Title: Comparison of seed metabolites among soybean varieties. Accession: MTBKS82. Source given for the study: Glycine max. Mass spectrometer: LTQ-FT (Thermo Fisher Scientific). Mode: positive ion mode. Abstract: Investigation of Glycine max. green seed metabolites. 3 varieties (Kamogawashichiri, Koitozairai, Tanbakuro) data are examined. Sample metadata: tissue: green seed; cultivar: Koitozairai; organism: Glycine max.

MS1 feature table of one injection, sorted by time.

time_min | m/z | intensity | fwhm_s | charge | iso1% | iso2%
30.05 | 1139.615 | 1.4e3 | 37 | - | - | -
30.10 | 378.050 | 8.6e2 | 31 | - | - | -
30.14 | 1045.634 | 4.0e3 | 15 | 1 | 85 | 44
30.14 | 1073.479 | 3.6e3 | 10 | - | - | -
30.14 | 266.232 | 2.1e3 | 33 | - | - | -
30.14 | 611.288 | 1.4e3 | 187 | - | - | -
30.14 | 188.018 | 1.2e3 | 20 | - | - | -
30.18 | 522.762 | 4.8e3 | 10 | - | - | -
30.18 | 925.518 | 1.8e3 | 10 | - | - | -
30.18 | 425.266 | 1.8e3 | 21 | - | - | -
30.18 | 1102.618 | 1.7e3 | 110 | - | - | -
30.18 | 522.737 | 1.5e3 | 10 | - | - | -
30.22 | 1045.603 | 4.6e3 | 15 | 1 | 89 | -
30.22 | 943.502 | 1.2e3 | 13 | - | - | -
30.26 | 378.016 | 2.2e3 | 38 | - | - | -
30.26 | 609.267 | 2.1e3 | 52 | 1 | 35 | -
30.26 | 913.552 | 1.4e3 | 11 | - | - | -
30.26 | 610.234 | 9.2e2 | 64 | - | - | -
30.30 | 617.405 | 6.1e3 | 11 | - | - | -
30.30 | 781.473 | 5.8e3 | 11 | 1 | 46 | -
30.30 | 763.464 | 4.6e3 | 11 | - | - | -
30.30 | 895.506 | 4.2e3 | 11 | - | - | -
30.30 | 376.019 | 2.3e3 | 52 | - | - | -
30.30 | 810.898 | 1.4e3 | 25 | - | - | -
30.30 | 609.319 | 9.9e2 | 69 | - | - | -
30.35 | 236.184 | 2.0e3 | 22 | - | - | -
30.35 | 1120.693 | 1.1e3 | 24 | - | - | -
30.40 | 1118.689 | 3.4e3 | 169 | - | - | -
30.45 | 929.511 | 2.1e3 | 15 | - | - | -
30.45 | 249.206 | 2.0e3 | 29 | - | - | -
30.45 | 784.753 | 1.1e3 | 11 | - | - | -
30.48 | 472.269 | 1.6e3 | 13 | - | - | -
30.48 | 943.195 | 9.7e2 | 11 | - | - | -
30.52 | 943.629 | 5.3e3 | 11 | 1 | 48 | 36
30.52 | 945.506 | 3.7e3 | 16 | - | - | -
30.52 | 471.728 | 3.6e3 | 16 | 2 | 53 | -
30.52 | 943.336 | 3.5e3 | 8 | 1 | 48 | -
30.52 | 943.657 | 3.5e3 | 11 | 1 | 50 | -
30.52 | 943.681 | 2.9e3 | 11 | 1 | 54 | -
30.52 | 471.736 | 2.6e3 | 13 | 2 | 51 | -
